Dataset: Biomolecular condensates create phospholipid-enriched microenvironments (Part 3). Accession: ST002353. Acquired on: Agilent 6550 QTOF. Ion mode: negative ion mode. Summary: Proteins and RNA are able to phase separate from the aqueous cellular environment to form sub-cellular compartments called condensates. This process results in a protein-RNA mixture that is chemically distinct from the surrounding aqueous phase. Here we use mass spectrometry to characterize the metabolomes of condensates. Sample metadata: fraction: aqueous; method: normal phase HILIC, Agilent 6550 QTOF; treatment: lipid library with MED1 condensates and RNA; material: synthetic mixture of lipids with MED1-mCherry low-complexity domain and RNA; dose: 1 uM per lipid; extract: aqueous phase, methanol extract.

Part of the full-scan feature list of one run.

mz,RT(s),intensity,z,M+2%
1138.917,16,2.5e3,-,-
1026.915,20,2.7e3,-,-
988.928,26,2.8e3,-,-
163.001,37,3.7e4,-,-
405.023,37,3.6e4,-,-
99.009,37,3.5e4,-,-
641.087,37,3.5e4,-,-
100.934,37,3.0e4,-,-
142.996,38,2.7e4,-,-
220.989,39,3.3e4,-,-
154.947,39,3.2e4,-,-
223.134,40,3.6e4,-,-
352.217,40,3.4e4,-,-
157.123,40,3.4e4,-,-
919.227,40,3.3e4,-,-
143.108,40,3.3e4,-,-
156.029,40,2.6e4,-,-
272.064,41,3.1e4,-,-
171.068,41,2.8e4,-,-
180.989,41,2.6e4,-,-
244.989,42,2.8e4,-,-
100.004,43,3.1e4,-,-
352.046,44,3.4e4,-,-
171.139,44,3.1e4,-,-
276.998,44,3.0e4,-,-
277.180,45,3.1e4,-,-
192.991,46,3.0e4,-,-
226.994,46,2.9e4,-,-
621.130,47,3.7e4,-,-
448.032,47,2.9e4,-,-
199.170,48,3.2e4,-,-
571.253,55,3.8e4,-,-
601.261,55,3.5e4,-,-
512.960,59,3.5e4,-,-
396.145,67,3.0e4,-,-
197.049,68,3.3e4,-,-
211.028,68,2.7e4,-,-
146.986,68,2.3e4,-,-
194.991,69,3.2e4,-,-
130.993,69,2.8e4,-,-
